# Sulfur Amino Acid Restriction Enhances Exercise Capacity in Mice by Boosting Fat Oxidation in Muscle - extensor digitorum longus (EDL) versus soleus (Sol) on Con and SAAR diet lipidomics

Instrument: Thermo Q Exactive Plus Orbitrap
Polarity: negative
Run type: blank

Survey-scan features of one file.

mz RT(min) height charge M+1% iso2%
738.672 16.84 5.7e4 - - -
315.181 16.84 3.7e4 - - -
273.098 16.84 3.5e4 - - -
267.144 16.84 2.8e4 - - -
223.134 16.84 2.8e4 - - -
834.330 16.84 2.5e4 - - -
404.104 16.86 3.7e4 - - -
359.171 16.86 3.7e4 - - -
731.730 16.86 3.0e4 - - -
311.150 16.88 4.2e4 - - -
712.648 16.88 3.5e4 - - -
977.796 16.88 2.5e4 - - -
858.598 16.91 4.9e4 - - -
733.622 16.91 4.9e4 - - -
255.087 16.91 3.7e4 - - -
437.436 16.91 2.9e4 - - -
255.124 16.91 2.8e4 - - -
200.950 16.93 4.4e4 - - -
814.601 16.93 3.3e4 - - -
800.568 16.93 3.1e4 - - -
211.098 16.93 2.4e4 - - -
553.281 16.95 3.2e4 - - -
389.182 16.95 3.2e4 - - -
584.262 16.98 3.7e4 - - -
809.283 16.98 3.5e4 - - -
696.507 16.98 3.1e4 - - -
521.530 17.00 3.9e4 - - -
215.129 17.00 2.7e4 - - -
750.619 17.00 2.6e4 - - -
283.418 17.03 3.7e4 - - -
269.140 17.03 3.5e4 - - -
382.131 17.03 3.2e4 - - -
316.880 17.05 3.5e4 - - -
269.103 17.05 2.7e4 - - -
297.135 17.05 2.4e4 - - -
675.560 17.07 3.5e4 - - -
553.912 17.07 2.9e4 - - -
239.202 17.07 2.5e4 - - -
415.234 17.10 2.7e4 - - -
379.156 17.12 5.7e4 - - -
967.762 17.12 3.1e4 - - -
341.206 17.12 2.9e4 - - -
752.676 17.14 3.8e4 - - -
519.149 17.14 3.7e4 - - -
411.348 17.14 3.3e4 - - -
302.928 17.14 3.3e4 - - -
682.637 17.17 4.7e4 - - -
475.452 17.17 4.0e4 - - -
277.181 17.17 3.4e4 - - -
222.842 17.17 2.8e4 - - -
726.665 17.19 4.5e4 - - -
681.567 17.19 3.7e4 - - -
341.966 17.19 3.0e4 - - -
536.549 17.21 4.1e4 - - -
292.061 17.21 4.1e4 - - -
864.446 17.21 3.4e4 - - -
301.863 17.21 3.2e4 - - -
481.426 17.21 2.9e4 - - -
207.031 17.21 2.8e4 - - -
270.216 17.21 2.6e4 - - -
665.966 17.24 4.2e4 1 67 -
573.495 17.24 3.9e4 - - -
312.299 17.24 3.7e4 - - -
311.150 17.24 3.6e4 - - -
265.849 17.26 4.5e4 - - -
671.586 17.26 4.3e4 - - -
795.128 17.26 3.4e4 - - -
239.202 17.26 3.2e4 - - -
283.415 17.28 5.0e4 - - -
255.362 17.28 4.7e4 - - -
501.467 17.28 4.5e4 - - -
760.298 17.28 4.3e4 - - -
379.083 17.28 4.1e4 - - -
736.225 17.31 3.2e4 - - -
763.277 17.31 2.8e4 - - -
299.186 17.33 3.8e4 - - -
345.156 17.33 3.8e4 - - -
991.811 17.35 3.7e4 - - -
307.158 17.35 3.0e4 - - -
289.993 17.35 2.7e4 - - -
301.863 17.38 3.9e4 - - -
267.144 17.38 3.5e4 - - -
255.104 17.40 4.3e4 - - -
287.150 17.40 3.7e4 - - -
675.560 17.40 3.3e4 - - -
204.904 17.43 3.6e4 - - -
385.140 17.43 3.2e4 - - -
623.610 17.45 5.8e4 - - -
783.698 17.45 5.4e4 - - -
911.818 17.45 4.7e4 - - -
760.284 17.47 4.2e4 - - -
389.182 17.47 3.9e4 - - -
311.223 17.47 3.4e4 - - -
228.205 17.47 2.7e4 - - -
550.565 17.50 4.2e4 - - -
950.768 17.50 3.4e4 - - -
715.305 17.52 3.7e4 - - -
255.087 17.52 2.9e4 - - -
295.155 17.52 2.7e4 - - -
315.181 17.54 3.5e4 - - -
